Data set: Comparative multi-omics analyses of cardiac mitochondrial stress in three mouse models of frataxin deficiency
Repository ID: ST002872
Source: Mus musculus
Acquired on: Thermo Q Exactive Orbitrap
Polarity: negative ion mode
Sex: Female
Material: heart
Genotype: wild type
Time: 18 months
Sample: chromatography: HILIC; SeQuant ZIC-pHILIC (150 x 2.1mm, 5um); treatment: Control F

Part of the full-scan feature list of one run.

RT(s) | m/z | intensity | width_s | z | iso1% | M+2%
739 | 379.028 | 1.8e4 | 8 | - | - | -
740 | 448.004 | 8.5e4 | 14 | - | - | -
740 | 853.050 | 6.5e4 | 10 | - | - | -
740 | 659.040 | 4.2e4 | 9 | - | - | -
740 | 203.067 | 3.8e4 | 24 | - | - | -
740 | 177.032 | 3.5e4 | 229 | - | - | -
740 | 170.082 | 1.6e4 | 14 | - | - | -
741 | 218.031 | 1.3e5 | 26 | - | - | -
741 | 670.057 | 6.0e4 | 10 | - | - | -
741 | 342.953 | 4.5e4 | 10 | - | - | -
741 | 325.032 | 4.1e4 | 20 | - | - | -
741 | 409.043 | 3.2e4 | 18 | - | - | -
741 | 175.051 | 1.9e4 | 8 | - | - | -
741 | 125.047 | 1.8e4 | 9 | - | - | -
741 | 113.027 | 1.6e4 | 9 | - | - | -
743 | 134.895 | 1.1e5 | 24 | - | - | -
743 | 453.065 | 1.1e5 | 11 | - | - | -
743 | 127.999 | 7.0e4 | 10 | - | - | -
743 | 194.906 | 3.4e4 | 18 | - | - | -
743 | 487.062 | 3.3e4 | 9 | - | - | -
743 | 427.053 | 3.1e4 | 15 | - | - | -
743 | 136.892 | 3.0e4 | 19 | - | - | -
743 | 168.990 | 2.8e4 | 11 | - | - | -
743 | 148.015 | 2.4e4 | 47 | - | - | -
743 | 109.000 | 2.0e4 | 24 | - | - | -
743 | 483.069 | 1.8e4 | 5 | - | - | -
743 | 228.944 | 1.7e4 | 8 | - | - | -
743 | 89.002 | 1.7e4 | 17 | - | - | -
743 | 156.001 | 1.6e4 | 15 | - | - | -
744 | 186.041 | 7.3e4 | 11 | - | - | -
744 | 628.056 | 4.5e4 | 8 | - | - | -
744 | 114.030 | 3.0e4 | 46 | - | - | -
744 | 130.998 | 2.4e4 | 18 | - | - | -
745 | 88.012 | 3.4e4 | 53 | - | - | -
745 | 193.024 | 3.2e4 | 16 | - | - | -
745 | 187.010 | 2.2e4 | 16 | - | - | -
746 | 290.034 | 8.1e4 | 7 | - | - | -
746 | 207.015 | 7.8e4 | 37 | - | - | -
746 | 369.021 | 7.2e4 | 6 | - | - | -
746 | 99.006 | 6.6e4 | 54 | - | - | -
746 | 774.068 | 6.2e4 | 9 | - | - | -
746 | 591.074 | 4.4e4 | 6 | - | - | -
746 | 421.039 | 3.6e4 | 16 | - | - | -
746 | 248.078 | 3.2e4 | 10 | - | - | -
746 | 201.113 | 3.0e4 | 82 | - | - | -
746 | 231.027 | 2.9e4 | 11 | - | - | -
746 | 130.061 | 2.5e4 | 18 | - | - | -
746 | 147.036 | 1.5e4 | 11 | - | - | -
748 | 695.086 | 5.9e4 | 9 | - | - | -
748 | 252.018 | 4.7e4 | 11 | - | - | -
748 | 396.037 | 4.0e4 | 5 | - | - | -
748 | 121.041 | 3.4e4 | 6 | - | - | -
748 | 200.056 | 2.5e4 | 14 | - | - | -
748 | 144.045 | 2.4e4 | 57 | - | - | -
748 | 204.999 | 1.9e4 | 8 | - | - | -
748 | 106.041 | 1.8e4 | 14 | - | - | -
748 | 143.054 | 1.7e4 | 10 | - | - | -
749 | 114.936 | 9.7e4 | 177 | - | - | -
749 | 123.902 | 8.8e4 | 86 | - | - | -
749 | 111.028 | 3.1e4 | 361 | - | - | -
749 | 643.957 | 3.0e4 | 9 | - | - | -
749 | 191.035 | 2.5e4 | 15 | - | - | -
749 | 135.056 | 2.5e4 | 11 | - | - | -
749 | 152.072 | 2.0e4 | 14 | - | - | -
749 | 244.985 | 1.7e4 | 9 | - | - | -
750 | 396.000 | 9.2e4 | 6 | - | - | -
750 | 621.975 | 7.0e4 | 6 | - | - | -
750 | 115.051 | 3.8e4 | 107 | - | - | -
750 | 543.029 | 2.2e4 | 5 | - | - | -
751 | 366.960 | 7.3e4 | 10 | - | - | -
751 | 205.035 | 2.7e4 | 19 | - | - | -
753 | 96.944 | 1.7e5 | 10 | - | - | -
753 | 402.995 | 1.6e5 | 9 | - | - | -
753 | 542.994 | 1.5e5 | 12 | - | - | -
753 | 298.069 | 1.1e5 | 15 | - | - | -
753 | 640.970 | 6.0e4 | 7 | - | - | -
753 | 353.052 | 5.4e4 | 10 | - | - | -
753 | 236.957 | 4.1e4 | 11 | - | - | -
753 | 116.712 | 2.9e4 | 11 | - | - | -
753 | 154.975 | 2.8e4 | 10 | - | - | -
754 | 203.104 | 1.6e5 | 15 | - | - | -
754 | 112.004 | 1.2e5 | 421 | - | - | -
754 | 189.051 | 1.1e5 | 14 | - | - | -
754 | 237.989 | 9.0e4 | 12 | - | - | -
754 | 138.980 | 5.9e4 | 19 | - | - | -
754 | 293.928 | 5.8e4 | 19 | - | - | -
754 | 154.026 | 5.5e4 | 10 | - | - | -
754 | 193.035 | 5.1e4 | 17 | - | - | -
754 | 399.046 | 3.6e4 | 7 | - | - | -
754 | 159.965 | 3.3e4 | 33 | - | - | -
755 | 96.945 | 1.6e5 | 12 | - | - | -
755 | 194.874 | 1.2e5 | 7 | - | - | -
755 | 194.958 | 9.7e4 | 17 | - | - | -
755 | 96.994 | 8.7e4 | 7 | - | - | -
755 | 236.978 | 8.4e4 | 11 | - | - | -
755 | 142.975 | 8.2e4 | 14 | - | - | -
755 | 254.959 | 6.5e4 | 24 | - | - | -
755 | 194.932 | 6.0e4 | 11 | - | - | -
755 | 100.040 | 4.9e4 | 131 | - | - | -
755 | 192.067 | 3.4e4 | 297 | - | - | -
755 | 226.012 | 3.2e4 | 6 | - | - | -
756 | 138.031 | 6.3e4 | 331 | - | - | -
756 | 140.977 | 4.9e4 | 12 | - | - | -
756 | 245.007 | 4.1e4 | 12 | - | - | -
756 | 208.061 | 4.0e4 | 79 | - | - | -
756 | 505.988 | 3.0e4 | 12 | - | - | -
758 | 684.830 | 1.3e5 | 16 | - | - | -
758 | 117.026 | 1.2e5 | 17 | - | - | -
758 | 135.031 | 7.9e4 | 11 | - | - | -
758 | 301.081 | 4.6e4 | 10 | - | - | -
758 | 180.066 | 4.3e4 | 39 | - | - | -
759 | 116.986 | 1.6e5 | 12 | - | - | -
759 | 782.807 | 9.1e4 | 12 | - | - | -
759 | 420.021 | 8.8e4 | 12 | - | - | -
759 | 117.056 | 8.1e4 | 304 | - | - | -
759 | 392.904 | 6.6e4 | 19 | - | - | -
759 | 152.046 | 5.5e4 | 173 | - | - | -
759 | 215.999 | 5.5e4 | 12 | - | - | -
759 | 791.320 | 5.4e4 | 14 | - | - | -
759 | 880.783 | 4.8e4 | 14 | - | - | -
759 | 176.997 | 3.9e4 | 11 | - | - | -
759 | 187.001 | 3.6e4 | 11 | - | - | -
759 | 210.963 | 2.8e4 | 14 | - | - | -
760 | 322.044 | 1.5e5 | 15 | - | - | -
760 | 96.965 | 8.1e4 | 19 | - | - | -
760 | 194.876 | 6.9e4 | 11 | - | - | -
760 | 96.976 | 4.1e4 | 15 | - | - | -
760 | 179.045 | 4.0e4 | 7 | - | - | -
760 | 371.015 | 2.6e4 | 9 | - | - | -
760 | 194.970 | 1.8e4 | 6 | - | - | -
761 | 398.886 | 6.2e4 | 20 | - | - | -
761 | 273.038 | 4.7e4 | 14 | - | - | -
761 | 624.800 | 4.0e4 | 25 | - | - | -
761 | 176.999 | 3.2e4 | 12 | - | - | -
761 | 105.038 | 2.6e4 | 29 | - | - | -
762 | 334.880 | 1.6e5 | 25 | - | - | -
762 | 185.082 | 5.7e4 | 354 | - | - | -
762 | 155.035 | 5.6e4 | 97 | - | - | -
762 | 96.963 | 3.9e4 | 17 | - | - | -
762 | 312.095 | 3.8e4 | 115 | - | - | -
762 | 436.827 | 3.4e4 | 15 | - | - | -
762 | 496.863 | 2.9e4 | 19 | - | - | -
762 | 190.051 | 2.9e4 | 43 | - | - | -
762 | 191.035 | 2.6e4 | 27 | - | - | -
762 | 73.233 | 2.3e4 | 15 | - | - | -
762 | 292.792 | 2.2e4 | 12 | - | - | -
764 | 444.033 | 8.7e4 | 40 | - | - | -
764 | 137.940 | 6.6e4 | 25 | - | - | -
764 | 359.015 | 5.3e4 | 10 | - | - | -
764 | 415.846 | 4.9e4 | 14 | - | - | -
764 | 526.823 | 4.5e4 | 25 | - | - | -
764 | 125.900 | 3.4e4 | 19 | - | - | -
764 | 190.018 | 3.3e4 | 24 | - | - | -
764 | 632.782 | 2.8e4 | 27 | - | - | -
764 | 204.030 | 2.8e4 | 211 | - | - | -
764 | 164.957 | 2.6e4 | 39 | - | - | -
764 | 177.047 | 2.4e4 | 27 | - | - | -
765 | 610.799 | 1.7e5 | 21 | - | - | -
765 | 96.974 | 1.7e5 | 16 | - | - | -
765 | 706.813 | 5.5e4 | 18 | - | - | -
765 | 155.071 | 4.2e4 | 292 | - | - | -
765 | 534.804 | 4.0e4 | 15 | - | - | -
765 | 404.053 | 2.5e4 | 40 | - | - | -
765 | 902.764 | 2.4e4 | 10 | - | - | -
765 | 296.895 | 2.4e4 | 8 | - | - | -
765 | 238.981 | 2.2e4 | 27 | - | - | -
765 | 187.072 | 2.0e4 | 9 | - | - | -
765 | 330.879 | 2.0e4 | 15 | - | - | -
766 | 112.040 | 1.6e5 | 112 | - | - | -
766 | 608.836 | 9.3e4 | 26 | - | - | -
766 | 195.019 | 3.5e4 | 11 | - | - | -
766 | 114.030 | 2.8e4 | 33 | - | - | -
766 | 168.066 | 2.8e4 | 34 | - | - | -
766 | 110.044 | 2.5e4 | 12 | - | - | -
766 | 72.009 | 2.3e4 | 16 | - | - | -
766 | 181.014 | 2.1e4 | 18 | - | - | -
766 | 213.186 | 2.1e4 | 11 | - | - | -
766 | 414.886 | 2.0e4 | 20 | - | - | -
768 | 261.038 | 8.6e4 | 14 | - | - | -
768 | 143.046 | 3.2e4 | 38 | - | - | -
768 | 804.788 | 3.0e4 | 13 | - | - | -
768 | 160.025 | 2.5e4 | 17 | - | - | -
768 | 92.034 | 2.4e4 | 52 | - | - | -
768 | 153.056 | 2.3e4 | 23 | - | - | -
768 | 284.268 | 2.3e4 | 32 | - | - | -
768 | 243.062 | 2.0e4 | 13 | - | - | -
768 | 294.872 | 2.0e4 | 10 | - | - | -
768 | 170.082 | 1.9e4 | 14 | - | - | -
768 | 199.134 | 1.8e4 | 6 | - | - | -
768 | 157.025 | 1.8e4 | 21 | - | - | -
768 | 231.087 | 1.7e4 | 8 | - | - | -
769 | 135.945 | 1.6e5 | 29 | - | - | -
769 | 134.000 | 7.4e4 | 28 | - | - | -
769 | 150.001 | 3.2e4 | 5 | - | - | -
769 | 198.959 | 3.2e4 | 31 | - | - | -
769 | 218.030 | 2.3e4 | 15 | - | - | -
769 | 180.041 | 1.8e4 | 10 | - | - | -
769 | 98.036 | 1.6e4 | 23 | - | - | -
770 | 289.115 | 5.8e4 | 10 | - | - | -
770 | 454.976 | 5.5e4 | 18 | - | - | -
770 | 163.004 | 2.8e4 | 296 | - | - | -
770 | 166.072 | 2.8e4 | 161 | - | - | -
770 | 253.013 | 2.7e4 | 8 | - | - | -
770 | 119.976 | 2.3e4 | 23 | - | - | -
770 | 122.976 | 2.1e4 | 18 | - | - | -
771 | 128.040 | 3.2e4 | 24 | - | - | -
771 | 149.036 | 2.8e4 | 290 | - | - | -
771 | 148.015 | 2.7e4 | 259 | - | - | -
771 | 221.984 | 2.6e4 | 35 | - | - | -
771 | 117.075 | 2.3e4 | 29 | - | - | -
771 | 231.006 | 2.0e4 | 13 | - | - | -
771 | 163.999 | 1.5e4 | 11 | - | - | -
773 | 629.134 | 6.6e4 | 13 | - | - | -
773 | 150.001 | 3.7e4 | 10 | - | - | -
773 | 121.040 | 3.2e4 | 8 | - | - | -
773 | 177.048 | 2.8e4 | 23 | - | - | -
773 | 88.012 | 2.5e4 | 36 | - | - | -
773 | 476.958 | 2.5e4 | 15 | - | - | -
773 | 139.023 | 2.3e4 | 89 | - | - | -
773 | 130.060 | 2.3e4 | 34 | - | - | -
773 | 182.009 | 2.3e4 | 34 | - | - | -
773 | 130.015 | 2.1e4 | 244 | - | - | -
773 | 172.025 | 1.9e4 | 17 | - | - | -
773 | 191.046 | 1.8e4 | 29 | - | - | -
773 | 646.784 | 1.7e4 | 17 | - | - | -
774 | 198.893 | 3.5e4 | 19 | - | - | -
774 | 170.997 | 3.4e4 | 21 | - | - | -
774 | 177.034 | 2.6e4 | 12 | - | - | -
774 | 428.845 | 2.6e4 | 22 | - | - | -
774 | 164.994 | 2.2e4 | 14 | - | - | -
774 | 185.045 | 2.0e4 | 34 | - | - | -
774 | 193.062 | 1.8e4 | 9 | - | - | -
775 | 630.818 | 5.7e4 | 26 | - | - | -
775 | 400.973 | 3.9e4 | 12 | - | - | -
775 | 302.996 | 2.4e4 | 8 | - | - | -
775 | 304.991 | 2.2e4 | 13 | - | - | -
775 | 128.018 | 2.1e4 | 18 | - | - | -
775 | 190.966 | 2.1e4 | 12 | - | - | -
775 | 82.972 | 1.8e4 | 15 | - | - | -
775 | 202.026 | 1.7e4 | 12 | - | - | -
775 | 194.873 | 1.4e4 | 8 | - | - | -
777 | 207.014 | 1.4e5 | 22 | - | - | -
777 | 289.033 | 1.1e5 | 13 | - | - | -
777 | 194.900 | 5.8e4 | 22 | - | - | -
777 | 137.987 | 5.6e4 | 21 | - | - | -
777 | 728.794 | 3.4e4 | 22 | - | - | -
777 | 250.003 | 3.3e4 | 10 | - | - | -
777 | 151.999 | 2.8e4 | 172 | - | - | -
777 | 100.961 | 2.8e4 | 31 | - | - | -
777 | 155.010 | 2.3e4 | 17 | - | - | -
777 | 204.999 | 2.1e4 | 15 | - | - | -
777 | 205.035 | 1.8e4 | 19 | - | - | -
778 | 197.895 | 1.3e5 | 22 | 1 | 15 | -
778 | 387.010 | 6.3e4 | 13 | - | - | -
778 | 240.018 | 3.3e4 | 14 | - | - | -
778 | 237.124 | 2.4e4 | 33 | - | - | -
778 | 191.010 | 2.2e4 | 15 | - | - | -
779 | 178.884 | 7.0e4 | 22 | - | - | -
779 | 412.870 | 5.6e4 | 36 | - | - | -
779 | 205.025 | 1.8e4 | 19 | - | - | -
779 | 89.045 | 1.8e4 | 32 | - | - | -
779 | 330.879 | 1.8e4 | 9 | - | - | -
779 | 750.775 | 1.7e4 | 10 | - | - | -
780 | 532.842 | 9.4e4 | 27 | - | - | -
780 | 254.913 | 8.9e4 | 14 | - | - | -
780 | 554.823 | 2.6e4 | 17 | - | - | -
782 | 114.003 | 2.0e4 | 22 | - | - | -
782 | 512.836 | 1.8e4 | 13 | - | - | -
782 | 222.028 | 1.6e4 | 9 | - | - | -
783 | 166.018 | 6.8e4 | 19 | - | - | -
783 | 414.858 | 6.5e4 | 31 | - | - | -
783 | 298.931 | 2.8e4 | 14 | - | - | -
783 | 121.040 | 2.7e4 | 17 | - | - | -
783 | 118.030 | 2.0e4 | 37 | - | - | -
783 | 164.028 | 1.9e4 | 26 | - | - | -
784 | 198.918 | 8.4e4 | 40 | - | - | -
784 | 150.001 | 4.3e4 | 34 | - | - | -
784 | 425.081 | 3.7e4 | 14 | - | - | -
784 | 330.870 | 3.1e4 | 18 | - | - | -
784 | 115.023 | 2.2e4 | 21 | - | - | -
784 | 198.077 | 1.8e4 | 9 | - | - | -
784 | 163.999 | 1.6e4 | 12 | - | - | -
784 | 118.005 | 1.6e4 | 9 | - | - | -
786 | 434.864 | 8.8e4 | 29 | - | - | -
786 | 336.887 | 7.9e4 | 22 | - | - | -
786 | 154.928 | 2.6e4 | 19 | - | - | -
786 | 652.800 | 2.5e4 | 19 | - | - | -
786 | 260.976 | 2.4e4 | 10 | - | - | -
786 | 434.851 | 1.7e4 | 8 | - | - | -
787 | 169.025 | 1.9e4 | 18 | - | - | -
788 | 154.014 | 7.5e4 | 353 | - | - | -
788 | 168.030 | 5.6e4 | 352 | - | - | -
788 | 686.122 | 3.5e4 | 15 | - | - | -
788 | 534.818 | 2.4e4 | 21 | - | - | -
788 | 331.948 | 2.3e4 | 16 | - | - | -
788 | 140.072 | 2.2e4 | 24 | - | - | -
788 | 175.061 | 2.1e4 | 13 | - | - | -
788 | 163.061 | 2.0e4 | 67 | - | - | -
788 | 199.134 | 1.7e4 | 15 | - | - | -
789 | 238.977 | 6.3e4 | 13 | - | - | -
789 | 133.028 | 4.3e4 | 18 | - | - | -
789 | 150.042 | 3.2e4 | 159 | - | - | -
789 | 128.030 | 2.8e4 | 108 | - | - | -
789 | 108.996 | 2.3e4 | 14 | - | - | -
789 | 254.949 | 2.2e4 | 16 | - | - | -
789 | 143.054 | 1.9e4 | 24 | - | - | -
789 | 144.981 | 1.8e4 | 16 | - | - | -
791 | 350.950 | 9.8e4 | 14 | - | - | -
791 | 372.932 | 4.3e4 | 15 | - | - | -
791 | 342.558 | 3.9e4 | 13 | - | - | -
791 | 241.060 | 3.2e4 | 20 | - | - | -
791 | 201.136 | 2.9e4 | 15 | - | - | -
791 | 470.908 | 2.5e4 | 10 | - | - | -
791 | 188.035 | 2.2e4 | 38 | - | - | -
791 | 197.045 | 2.0e4 | 22 | - | - | -
791 | 113.027 | 1.9e4 | 14 | - | - | -
792 | 352.926 | 3.8e4 | 13 | - | - | -
792 | 115.007 | 3.0e4 | 18 | - | - | -
792 | 267.036 | 2.9e4 | 10 | - | - | -
792 | 144.992 | 2.4e4 | 27 | - | - | -
792 | 139.999 | 2.3e4 | 291 | - | - | -
792 | 244.985 | 2.3e4 | 11 | - | - | -
792 | 366.915 | 2.2e4 | 9 | - | - | -
792 | 153.067 | 2.1e4 | 61 | - | - | -
792 | 235.046 | 2.0e4 | 13 | - | - | -
792 | 200.056 | 2.0e4 | 11 | - | - | -
792 | 151.026 | 1.9e4 | 13 | - | - | -
792 | 213.026 | 1.8e4 | 15 | - | - | -
793 | 289.018 | 1.2e5 | 13 | - | - | -
793 | 72.993 | 1.0e5 | 29 | - | - | -
793 | 232.939 | 8.5e4 | 19 | - | - | -
793 | 150.991 | 5.1e4 | 150 | - | - | -
793 | 148.040 | 3.6e4 | 288 | - | - | -
793 | 94.981 | 3.5e4 | 105 | - | - | -
793 | 121.040 | 3.5e4 | 23 | - | - | -
793 | 134.036 | 2.7e4 | 285 | - | - | -
793 | 138.039 | 2.2e4 | 8 | - | - | -
793 | 128.072 | 2.1e4 | 47 | - | - | -
794 | 386.969 | 8.0e4 | 11 | - | - | -
794 | 138.056 | 4.4e4 | 292 | - | - | -
794 | 125.900 | 2.7e4 | 9 | - | - | -
794 | 148.023 | 2.5e4 | 27 | - | - | -
794 | 215.018 | 2.4e4 | 15 | - | - | -
794 | 97.029 | 2.4e4 | 276 | - | - | -
794 | 350.938 | 2.2e4 | 14 | - | - | -
794 | 174.983 | 2.1e4 | 11 | - | - | -
794 | 243.062 | 2.0e4 | 14 | - | - | -
794 | 194.997 | 1.9e4 | 8 | - | - | -
794 | 215.005 | 1.8e4 | 19 | - | - | -
796 | 290.981 | 8.6e4 | 11 | - | - | -
796 | 579.986 | 6.8e4 | 15 | - | - | -
796 | 141.019 | 5.8e4 | 104 | - | - | -
796 | 135.031 | 5.2e4 | 10 | - | - | -
796 | 133.225 | 5.2e4 | 6 | - | - | -
796 | 175.025 | 3.8e4 | 29 | - | - | -
796 | 677.963 | 3.7e4 | 14 | - | - | -
796 | 175.051 | 2.6e4 | 292 | - | - | -
796 | 149.988 | 2.5e4 | 40 | - | - | -
796 | 144.038 | 2.4e4 | 32 | - | - | -
796 | 148.044 | 2.0e4 | 20 | - | - | -
796 | 133.387 | 1.5e4 | 11 | - | - | -
797 | 132.805 | 5.2e4 | 15 | - | - | -
797 | 126.056 | 3.3e4 | 74 | - | - | -
797 | 266.968 | 3.3e4 | 23 | - | - | -
797 | 241.217 | 2.8e4 | 164 | - | - | -
797 | 162.077 | 2.2e4 | 281 | - | - | -
797 | 140.986 | 2.1e4 | 27 | - | - | -
797 | 118.005 | 1.8e4 | 8 | - | - | -
797 | 129.970 | 1.7e4 | 17 | - | - | -
798 | 535.037 | 4.7e4 | 15 | - | - | -
798 | 161.006 | 4.6e4 | 11 | - | - | -
798 | 274.955 | 3.8e4 | 15 | - | - | -
798 | 303.012 | 3.4e4 | 15 | - | - | -
798 | 145.041 | 2.5e4 | 43 | - | - | -
798 | 131.054 | 2.0e4 | 36 | - | - | -
798 | 180.041 | 1.8e4 | 20 | - | - | -
798 | 196.025 | 1.8e4 | 9 | - | - | -
799 | 133.056 | 1.3e5 | 11 | - | - | -
799 | 482.009 | 5.6e4 | 17 | - | - | -
799 | 349.022 | 3.8e4 | 24 | - | - | -
799 | 121.041 | 3.5e4 | 24 | - | - | -
799 | 128.040 | 2.7e4 | 24 | - | - | -
799 | 132.642 | 2.2e4 | 15 | - | - | -
799 | 170.082 | 1.6e4 | 10 | - | - | -
801 | 384.033 | 5.0e4 | 14 | - | - | -
801 | 268.916 | 3.9e4 | 19 | - | - | -
801 | 558.004 | 3.6e4 | 18 | - | - | -
801 | 725.108 | 3.2e4 | 9 | - | - | -
801 | 173.118 | 2.8e4 | 156 | - | - | -
801 | 157.025 | 2.1e4 | 20 | - | - | -
801 | 145.098 | 1.8e4 | 6 | - | - | -
802 | 393.044 | 4.5e4 | 11 | - | - | -
802 | 142.014 | 4.1e4 | 287 | - | - | -
802 | 461.031 | 2.3e4 | 15 | - | - | -
802 | 192.991 | 2.1e4 | 23 | - | - | -
802 | 276.109 | 2.1e4 | 186 | - | - | -
802 | 199.098 | 1.8e4 | 33 | - | - | -
802 | 187.015 | 1.7e4 | 27 | - | - | -
803 | 615.085 | 6.7e4 | 23 | - | - | -
803 | 139.004 | 6.0e4 | 302 | - | - | -
